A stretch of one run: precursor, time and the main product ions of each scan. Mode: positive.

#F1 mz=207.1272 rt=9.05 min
mz: [83.063,123.096,124.087,125.098,147.097,148.087,150.043,150.066,150.128,165.112,166.101,178.125,189.062,189.115,191.992]
intensity: [12,12,28,11,16,32,11,23,12,100,20,20,12,11,19]

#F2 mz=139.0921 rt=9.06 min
mz: [79.029,80.948,96.053,98.085,98.101,111.090,116.974,121.076]
intensity: [44,100,48,50,58,54,54,42]

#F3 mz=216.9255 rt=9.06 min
mz: [80.947,82.945,90.976,120.985,135.058,148.929,149.051,150.091,156.106,157.974,157.997,159.088,177.092]
intensity: [100,34,17,10,22,22,19,17,21,12,16,14,18]

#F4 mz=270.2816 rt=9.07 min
mz: [134.999,136.084,147.105,148.092,149.070,152.001,181.046,185.082,189.113,201.124,209.153,230.075,230.139,231.140,252.125,270.281]
intensity: [16,6,7,9,8,8,9,6,7,10,5,5,14,6,7,100]

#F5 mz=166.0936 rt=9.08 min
mz: [124.086,125.085,148.088]
intensity: [100,15,12]

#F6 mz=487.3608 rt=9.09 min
mz: [82.943,104.007,128.950,142.167,150.934,156.070,159.037,183.049,184.886,210.052,213.005,214.101,216.918,242.840,268.989,284.822,302.830,316.970,319.935,323.192,337.107,341.211,352.810,396.000,420.936,432.196,436.953,487.363]
intensity: [8,8,8,8,9,7,6,8,17,8,6,9,10,6,9,11,10,7,8,9,19,13,24,7,7,8,7,100]

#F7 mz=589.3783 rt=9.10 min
mz: [185.895,229.145,235.161,252.875,267.135,280.132,352.796,353.789,360.979,373.249,494.900,587.411,587.442,587.549,589.374]
intensity: [4,4,6,3,4,3,4,3,4,3,4,3,3,100,10]

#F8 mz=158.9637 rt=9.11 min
mz: [87.092,90.977,117.043]
intensity: [17,100,8]

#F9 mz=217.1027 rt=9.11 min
mz: [80.949,90.978,124.087,136.087,147.999,160.049,160.089,174.003,174.101,199.178,201.068,217.105]
intensity: [10,9,3,2,3,5,3,3,3,4,3,100]

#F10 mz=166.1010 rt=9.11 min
mz: [75.081,83.064,84.048,107.059,124.087,125.082,148.008,148.092,149.094,166.098]
intensity: [3,4,4,3,62,8,2,4,3,100]

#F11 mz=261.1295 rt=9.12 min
mz: [80.947,90.978,126.027,135.053,149.008,176.082,198.882,215.045,228.890,243.106,261.133]
intensity: [4,9,12,6,9,4,5,6,6,5,100]

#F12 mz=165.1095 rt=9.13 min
mz: [80.946,84.047,124.087,125.072,125.088,138.064,148.082,149.083,165.111]
intensity: [3,3,100,8,7,4,9,6,34]

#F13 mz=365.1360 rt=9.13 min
mz: [80.951,87.046,90.977,91.981,101.062,158.963,162.996,177.088,184.893,191.015,219.051,225.115,226.952,227.966,231.067,250.119,252.867,265.136,281.066,295.095,295.988,307.154,320.137,363.175,363.211,363.274,365.133]
intensity: [5,5,17,4,9,12,4,3,10,6,5,4,25,4,3,5,4,3,5,4,5,4,6,3,3,5,100]

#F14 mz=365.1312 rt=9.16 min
mz: [80.946,87.977,90.977,92.985,107.967,123.030,158.962,162.998,182.892,184.110,184.888,192.076,195.059,202.895,208.086,208.979,226.949,229.072,230.955,243.105,252.881,253.924,287.162,298.980,307.145,309.151,319.929]
intensity: [28,42,75,42,42,31,100,39,41,27,58,50,31,36,36,36,78,42,31,30,31,66,34,44,41,28,27]

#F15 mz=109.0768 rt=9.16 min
mz: [86.510,109.076]
intensity: [11,100]

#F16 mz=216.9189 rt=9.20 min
mz: [80.945,82.945,90.978,104.008,105.037,123.093,171.088,198.100,201.028,215.132]
intensity: [100,60,64,37,33,32,27,21,32,69]

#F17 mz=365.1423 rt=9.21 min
mz: [90.977,107.967,108.987,141.074,148.009,158.966,184.889,191.011,193.081,199.991,223.093,226.956,252.880,263.199,317.990,333.165,363.183,363.297,365.138]
intensity: [33,7,4,5,4,27,9,5,5,3,6,18,4,4,4,6,8,4,100]

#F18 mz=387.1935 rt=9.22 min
mz: [78.977,80.947,90.977,105.004,110.106,126.031,137.133,141.052,148.009,149.023,152.004,163.007,169.035,182.899,184.898,216.928,252.882,284.812,311.182,314.035,320.832,329.246,341.192,343.909,374.156,385.150,385.193,385.259]
intensity: [16,30,31,14,23,20,19,30,32,16,14,18,27,14,23,59,39,16,13,19,16,18,27,12,12,12,14,100]

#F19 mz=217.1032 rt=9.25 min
mz: [80.948,90.980,134.063,148.005,148.935,159.092,161.097,175.066,177.121,190.100,198.105,200.129,217.104]
intensity: [12,7,2,2,4,2,2,1,3,1,2,3,100]

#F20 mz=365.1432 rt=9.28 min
mz: [82.947,90.979,99.047,123.043,124.087,158.964,163.001,170.024,184.886,185.887,193.085,205.132,221.105,226.954,227.931,230.988,249.105,250.073,252.876,291.159,292.179,294.146,295.899,298.926,322.167,347.092,363.214,363.247]
intensity: [8,33,9,7,10,100,10,14,22,9,10,9,7,74,13,9,8,8,19,9,9,8,11,9,9,9,19,16]

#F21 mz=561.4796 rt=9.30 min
mz: [90.974,109.101,120.988,135.004,158.964,166.086,178.049,190.028,226.953,235.963,239.984,263.953,282.280,299.300,333.272,334.044,361.940,418.020,424.853,491.133,516.315,522.302,559.293,559.378,559.513,559.579,559.863,561.483]
intensity: [13,9,8,14,36,8,10,9,43,10,9,9,24,11,11,9,9,13,10,9,10,9,9,100,76,17,11,75]

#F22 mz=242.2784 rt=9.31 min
mz: [90.978,105.000,125.032,174.012,177.015,213.956,213.982,216.087,216.118,226.102,242.282]
intensity: [8,5,11,7,10,11,8,6,7,8,100]

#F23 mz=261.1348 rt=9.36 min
mz: [87.979,90.976,104.013,107.011,126.024,158.069,158.946,159.966,165.091,165.123,177.088,193.076,201.142,220.860,226.033,227.125,244.125,261.133]
intensity: [4,45,5,3,5,4,5,5,3,4,4,4,5,5,4,4,7,100]

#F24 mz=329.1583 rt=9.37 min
mz: [87.977,90.976,91.982,96.060,124.086,133.062,148.011,149.058,158.957,159.971,162.012,162.995,166.117,181.126,184.885,190.998,191.015,198.160,205.102,207.124,208.907,212.122,213.990,255.123,283.141,311.158,327.165,329.156]
intensity: [5,55,13,6,11,8,10,6,23,7,8,6,6,6,6,7,7,10,5,22,6,6,8,13,7,8,12,100]

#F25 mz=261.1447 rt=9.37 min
mz: [90.977,116.971,119.085,121.078,126.030,138.099,144.053,146.035,173.934,189.092,193.073]
intensity: [100,26,35,35,65,51,29,33,39,39,35]

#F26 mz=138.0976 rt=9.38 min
mz: [96.054,110.072,121.090]
intensity: [51,100,55]

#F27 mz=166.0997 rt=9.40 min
mz: [83.060,84.046,107.056,123.088,124.087,125.060,125.086,149.089,166.097]
intensity: [3,5,4,3,83,3,13,5,100]

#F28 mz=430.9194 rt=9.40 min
mz: [80.945,90.961,90.978,91.975,138.982,158.966,169.028,170.031,183.063,185.137,190.021,226.951,231.045,233.057,287.073,294.930,295.004,296.906,302.156,308.800,313.833,320.882,368.198,387.004,395.105,428.313,429.284,429.323]
intensity: [7,6,36,8,7,21,6,8,6,8,7,100,6,6,6,7,7,8,9,8,9,9,8,11,6,18,27,9]

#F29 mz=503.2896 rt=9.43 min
mz: [101.066,133.021,148.006,152.091,155.105,163.001,173.987,175.136,184.889,196.987,199.001,290.019,298.976,309.018,320.858,321.838,333.209,337.097,369.881,369.958,388.844,403.375,435.177,457.268,501.241,501.327,501.400,501.461]
intensity: [28,24,58,46,28,34,38,24,59,33,26,26,25,27,22,28,25,41,31,22,24,23,29,72,24,100,40,38]

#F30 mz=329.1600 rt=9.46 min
mz: [80.949,90.976,105.003,117.091,138.064,158.934,158.966,159.970,162.903,162.999,164.086,181.087,197.079,207.124,210.918,211.081,213.970,221.026,227.094,230.140,239.070,270.021,270.201,282.912,283.152,286.305,302.344,327.157]
intensity: [24,98,32,24,18,20,100,22,36,22,24,29,20,73,20,23,31,30,20,20,20,20,24,21,35,21,18,41]

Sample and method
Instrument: impact
Run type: blank
Method: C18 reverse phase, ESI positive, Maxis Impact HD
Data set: Malawi Legume Study
Tags: Stool, metabolomics
Accession: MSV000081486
